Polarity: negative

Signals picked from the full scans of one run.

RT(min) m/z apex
4.43 223.064 1.9e1
4.43 581.195 1.9e1
4.43 118.993 1.1e1
4.43 117.933 6.8e0
4.43 648.146 4.1e0
4.44 551.200 6.1e0
4.46 825.270 1.6e1
4.46 855.154 5.1e0
4.46 116.932 3.7e1
4.46 591.174 1.6e1
4.47 145.935 7.0e0
4.48 183.016 1.9e1
4.49 103.920 5.1e0
4.50 115.922 1.5e1
4.51 492.102 7.1e0
4.52 958.151 3.6e1
4.52 532.986 2.8e1
4.52 692.910 1.2e1
4.52 625.967 1.1e1
4.52 525.060 4.3e1
4.52 578.987 3.3e1
4.52 332.017 2.8e1
4.52 957.154 2.7e1
4.52 1000.210 2.1e1
4.52 627.958 1.8e1
4.54 467.074 1.6e1
4.55 100.933 9.1e0
4.56 510.067 4.5e1
4.56 532.123 7.1e0
4.57 112.986 7.1e0
4.57 583.212 6.1e0
4.57 102.953 1.5e1
4.57 162.991 1.3e1
4.57 486.120 9.1e0
4.57 829.326 6.3e0
4.58 581.189 4.1e1
4.59 591.177 2.8e1
4.60 822.038 1.9e1
4.61 603.609 4.1e1
4.61 704.026 1.7e1
4.61 1055.252 1.1e1
4.61 739.991 6.1e0
4.62 630.075 3.6e1
4.62 695.100 2.2e1
4.62 666.056 1.8e1
4.62 685.064 1.1e1
4.62 728.216 6.1e0
4.63 722.085 2.7e1
4.63 796.240 1.3e1
4.63 795.256 3.4e1
4.63 478.068 2.5e1
4.63 702.022 1.7e1
4.63 593.165 1.4e1
4.63 642.166 5.1e0
4.65 907.340 2.7e1
4.65 619.104 2.2e1
4.65 117.932 7.0e0
4.66 162.989 8.1e0
4.67 357.135 6.7e0
4.68 137.013 3.9e1
4.68 102.949 1.8e1
4.68 853.269 8.1e0
4.68 306.088 4.8e0
4.68 557.179 1.0e1
4.70 112.986 7.1e0
4.70 100.934 6.1e0
4.70 145.931 4.4e0
4.70 992.329 3.0e0
4.71 718.296 2.7e1
4.71 782.309 2.4e1
4.73 873.249 8.1e0
4.74 183.021 1.3e1
4.74 556.244 8.1e0
4.74 115.923 1.1e1
4.74 134.987 9.1e0
4.76 103.923 1.4e1
4.76 820.320 1.3e1
4.77 555.223 1.7e1
4.77 551.205 1.0e1
4.77 856.345 7.3e0
4.77 134.868 5.1e0
4.78 371.118 3.6e1
4.78 207.011 3.1e1
4.79 632.083 2.2e1
4.79 815.221 5.1e0
4.79 888.279 4.1e0
4.79 440.052 1.2e1
4.79 702.240 4.4e0
4.80 195.069 2.9e1
4.80 539.350 1.3e1
4.82 225.116 1.9e1
4.83 665.666 2.5e1
4.83 385.133 1.3e1
4.83 666.182 1.0e1
4.85 1376.365 2.4e1
4.85 987.366 5.1e0
4.85 206.973 1.1e1
4.85 507.141 6.8e0
4.86 913.368 3.0e1
4.88 482.006 2.0e1
4.88 178.850 1.6e1
4.89 115.923 1.8e1
4.90 740.076 4.1e1
4.90 764.060 3.9e1
4.90 151.043 3.8e1
4.90 780.064 3.4e1
4.90 479.999 3.2e1
4.90 372.055 2.3e1
4.90 1081.148 8.3e0
4.90 135.046 3.2e1
4.90 1357.310 2.7e1
4.90 324.059 1.8e1
4.90 849.265 1.2e1
4.91 152.050 3.8e1
4.91 203.075 3.3e1
4.91 549.139 2.5e1
4.91 121.032 1.9e1
4.91 1087.155 1.9e1
4.91 770.058 1.7e1
4.91 210.044 1.4e1
4.91 746.073 1.2e1
4.92 747.059 4.1e1
4.92 203.072 4.1e1
4.92 1058.180 3.6e1
4.92 700.132 3.3e1
4.92 150.032 3.0e1
4.92 806.043 1.4e1
4.92 779.083 1.4e1
4.92 761.047 8.1e0
4.93 768.054 3.9e1
4.93 723.141 3.2e1
4.93 579.137 3.1e1
4.93 823.323 2.5e1
4.93 617.063 2.3e1
4.93 479.125 1.5e1
4.93 193.017 1.4e1
4.93 480.999 9.1e0
4.94 833.003 2.3e1
4.94 1464.131 1.0e1
4.95 477.081 2.0e1
4.95 777.070 1.9e1
4.95 762.075 9.1e0
4.96 467.177 4.4e1
4.97 457.979 1.4e1
4.98 803.025 3.2e1
4.98 1127.079 3.0e1
4.98 341.101 2.5e1
4.98 747.070 2.1e1
4.98 135.043 2.1e1
4.98 757.027 1.3e1
4.98 1410.231 6.1e0
4.99 465.947 4.5e1
4.99 392.987 3.8e1
4.99 143.952 3.2e1
4.99 785.992 2.7e1
4.99 1072.141 2.5e1
4.99 1075.157 2.0e1
4.99 135.016 1.8e1
4.99 116.011 1.7e1
4.99 744.129 1.7e1
4.99 153.058 1.6e1
4.99 666.156 1.6e1
4.99 802.034 1.5e1
4.99 466.959 1.0e1
5.00 1097.121 2.8e1
5.00 135.049 1.5e1
5.00 1124.068 1.4e1
5.01 231.936 3.5e1
5.01 595.116 6.2e0
5.03 505.153 1.9e1
5.04 807.302 2.2e1
5.04 145.930 5.1e0
5.06 134.990 1.1e1
5.06 717.290 1.0e1
5.07 102.948 2.2e1
5.08 729.249 1.4e1
5.08 723.150 1.3e1
5.08 798.004 5.1e0
5.10 119.052 4.5e1
5.11 103.920 1.1e1
5.12 162.982 9.1e0
5.12 841.317 6.1e0
5.12 653.181 1.2e1
5.14 115.919 1.6e1
5.14 115.006 1.1e1
5.15 257.131 3.5e1
5.15 819.245 2.9e1
5.15 164.046 1.4e1
5.15 301.118 9.2e0
5.15 122.064 8.1e0
5.16 271.154 1.2e1
5.16 103.926 8.6e0
5.17 537.326 1.1e1
5.17 100.934 1.0e1
5.17 447.114 9.1e0
5.18 440.175 9.1e0
5.19 235.102 4.3e1
5.19 178.061 8.4e0
5.20 439.154 2.7e1
5.20 146.943 1.2e1
